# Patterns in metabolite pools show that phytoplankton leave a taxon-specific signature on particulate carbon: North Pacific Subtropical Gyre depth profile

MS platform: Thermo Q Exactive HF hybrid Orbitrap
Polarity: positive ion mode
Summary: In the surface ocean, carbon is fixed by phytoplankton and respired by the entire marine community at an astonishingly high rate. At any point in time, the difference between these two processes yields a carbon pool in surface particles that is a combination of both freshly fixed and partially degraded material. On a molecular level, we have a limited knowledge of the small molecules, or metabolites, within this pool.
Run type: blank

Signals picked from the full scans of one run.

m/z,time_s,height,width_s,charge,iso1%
508.829,342,2.2e5,3,1,16
111.522,342,1.7e5,6,-,-
226.012,342,1.6e5,3,-,-
266.884,342,1.5e5,4,-,-
302.886,342,1.5e5,4,-,-
536.824,342,1.2e5,3,-,-
344.863,342,1.2e5,2,-,-
286.399,342,1.1e5,4,-,-
304.385,342,1.1e5,3,-,-
494.812,342,1.1e5,2,-,-
301.888,342,1.0e5,4,-,-
325.348,342,9.6e4,2,-,-
186.981,342,9.5e4,5,-,-
215.983,342,9.1e4,3,-,-
111.520,342,8.9e4,4,-,-
362.348,342,8.6e4,3,-,-
611.740,342,7.7e4,3,-,-
490.818,342,7.7e4,4,-,-
115.964,342,7.4e4,4,-,-
200.013,342,7.3e4,5,-,-
228.008,342,6.7e4,3,-,-
287.898,342,6.2e4,3,-,-
285.400,342,6.2e4,5,-,-
345.895,342,6.0e4,4,-,-
531.845,342,6.0e4,4,-,-
348.350,342,5.5e4,2,-,-
317.900,342,5.3e4,4,-,-
170.470,342,5.4e5,3,-,-
190.983,342,2.5e5,6,-,-
228.933,342,1.6e5,3,-,-
591.266,342,1.5e5,18,1,33
113.017,342,1.3e5,3,-,-
322.400,342,1.1e5,4,2,27
608.292,342,9.9e4,19,-,-
269.913,342,7.4e4,3,-,-
535.839,342,6.0e4,4,-,-
169.472,342,5.2e4,6,-,-
546.313,344,5.8e4,3,-,-
357.152,344,4.8e5,2,1,15
380.228,344,1.9e5,2,1,20
373.186,344,7.1e4,8,-,-
335.170,344,1.9e5,3,1,15
470.260,344,1.4e5,4,1,22
496.276,344,7.1e4,9,-,-
197.020,344,6.8e4,28,-,-
473.200,346,6.5e4,9,-,-
123.046,346,1.3e5,11,-,-
433.208,347,7.8e4,10,-,-
468.245,347,5.8e4,6,-,-
362.218,347,5.7e4,3,-,-
466.266,347,5.6e4,10,-,-
503.213,347,5.9e4,24,-,-
199.030,347,9.7e4,251,-,-
450.234,348,5.3e4,14,-,-
220.133,348,1.1e5,3,-,-
494.297,349,1.6e5,10,1,25
198.011,349,7.1e4,155,-,-
431.228,349,6.8e4,11,-,-
136.062,350,3.9e5,2,-,-
141.047,350,2.7e5,1,-,-
213.019,350,8.2e4,2,-,-
485.202,350,5.5e4,14,-,-
156.991,351,5.0e5,2,-,-
492.281,351,9.6e4,7,1,26
471.221,351,8.8e4,12,-,-
445.208,351,6.6e4,11,-,-
494.260,351,1.1e5,9,1,24
501.234,351,6.6e4,13,-,-
536.271,351,5.7e4,11,-,-
361.134,351,2.6e5,7,-,-
416.228,351,1.1e5,4,1,23
207.143,351,4.9e4,3,-,-
353.160,352,8.3e4,7,-,-
415.197,352,1.1e5,8,1,22
478.266,352,9.7e4,4,1,31
573.255,352,8.8e4,21,-,-
455.190,352,8.0e4,8,-,-
522.292,353,7.7e4,10,-,-
665.303,353,3.4e5,7,-,-
705.295,353,1.4e5,7,1,41
369.120,353,1.1e5,7,2,35
499.216,353,8.1e4,9,-,-
240.139,353,5.9e4,67,-,-
700.340,353,2.8e5,7,1,34
396.166,353,1.2e5,5,-,-
737.324,353,1.1e5,7,1,39
397.144,353,1.1e5,7,2,40
772.361,353,8.6e4,9,1,40
112.520,353,5.5e4,5,-,-
683.313,354,3.3e5,7,1,39
361.635,354,9.3e4,7,-,-
469.205,354,7.4e4,7,-,-
666.306,354,1.2e5,7,1,27
554.318,354,7.3e4,9,-,-
440.192,354,6.6e4,4,-,-
429.213,354,6.6e4,10,-,-
755.335,355,1.2e5,8,1,38
405.130,355,4.9e4,8,-,-
157.123,356,2.0e5,3,-,-
529.227,356,1.5e5,9,-,-
231.116,356,1.2e5,2,-,-
141.047,357,6.1e5,2,-,-
127.039,357,3.9e5,1,-,-
110.060,357,2.1e5,2,-,-
218.157,357,2.1e5,53,-,-
126.055,357,1.9e5,2,-,-
230.085,357,1.8e5,2,-,-
96.045,357,1.3e5,1,-,-
144.102,357,1.2e5,2,-,-
112.076,357,8.7e4,2,-,-
98.061,357,8.1e4,2,-,-
127.050,357,5.2e4,5,-,-
524.271,357,8.5e4,9,-,-
191.071,358,4.6e5,4,1,10
209.081,358,1.4e5,5,-,-
232.097,358,7.1e4,4,-,-
276.093,358,9.0e4,3,-,-
552.303,358,1.7e5,9,1,28
767.334,358,1.4e5,16,1,40
489.234,358,1.1e5,9,1,29
268.107,359,1.6e5,3,2,28
223.163,359,5.3e4,8,-,-
111.537,359,5.0e4,42,-,-
784.361,360,1.0e5,16,-,-
538.287,360,9.7e4,8,-,-
515.211,360,8.1e4,9,-,-
475.218,360,6.4e4,10,-,-
220.133,361,1.1e5,3,-,-
141.984,362,6.2e5,1,-,-
198.018,362,5.6e5,1,-,-
94.046,362,5.6e5,125,-,-
304.385,362,5.1e5,1,2,28
226.012,362,4.8e5,1,-,-
611.740,362,4.6e5,1,-,-
144.982,362,4.2e5,1,-,-
137.988,362,3.9e5,1,-,-
213.983,362,3.8e5,2,-,-
164.067,362,3.8e5,4,1,12
111.522,362,3.5e5,1,-,-
269.913,362,3.4e5,1,-,-
181.988,362,3.3e5,1,-,-
186.981,362,3.2e5,1,-,-
168.484,362,3.1e5,1,-,-
301.889,362,3.0e5,1,-,-
132.035,362,3.0e5,1,-,-
197.993,362,2.9e5,2,-,-
123.041,362,2.8e5,6,1,10
186.957,362,2.8e5,2,-,-
490.818,362,2.7e5,1,-,-
287.898,362,2.7e5,1,-,-
128.951,362,2.5e5,2,-,-
153.011,362,2.5e5,2,-,-
322.400,362,2.4e5,1,-,-
180.990,362,2.3e5,2,-,-
212.446,362,2.3e5,2,-,-
113.017,362,2.2e5,1,-,-
172.957,362,2.2e5,4,-,-
217.105,362,2.1e5,1,-,-
195.020,362,2.0e5,2,-,-
228.008,362,2.0e5,2,-,-
90.508,362,1.9e5,2,-,-
466.818,362,1.9e5,1,-,-
115.964,362,1.8e5,1,-,-
271.412,362,1.7e5,1,-,-
146.981,362,1.7e5,1,-,-
133.530,362,1.7e5,1,-,-
169.472,362,1.6e5,2,-,-
111.520,362,1.6e5,1,-,-
160.984,362,1.6e5,2,-,-
149.956,362,1.5e5,2,-,-
215.984,362,1.5e5,2,-,-
273.400,362,1.5e5,2,-,-
328.916,362,1.5e5,2,-,-
207.018,362,1.5e5,2,-,-
211.004,362,1.5e5,2,-,-
141.959,362,1.5e5,2,-,-
285.400,362,1.4e5,2,-,-
167.982,362,1.3e5,2,-,-
340.916,362,1.3e5,2,-,-
112.520,362,1.3e5,1,-,-
273.894,362,1.2e5,2,-,-
133.033,362,1.2e5,2,-,-
173.079,362,1.2e5,90,-,-
189.985,362,1.2e5,2,-,-
609.745,362,1.2e5,1,-,-
200.989,362,1.0e5,2,-,-
250.397,362,9.9e4,2,-,-
170.972,362,8.6e4,1,-,-
249.939,362,8.5e4,2,-,-
183.986,362,8.4e4,2,-,-
191.485,362,8.3e4,3,-,-
229.435,362,7.9e4,2,-,-
180.022,362,7.5e4,2,-,-
317.900,362,7.2e4,1,-,-
197.048,362,7.0e4,3,-,-
94.546,362,6.9e4,6,-,-
91.505,362,6.4e4,3,-,-
112.519,362,6.3e4,3,-,-
174.954,362,6.1e4,18,-,-
98.014,362,6.1e4,6,-,-
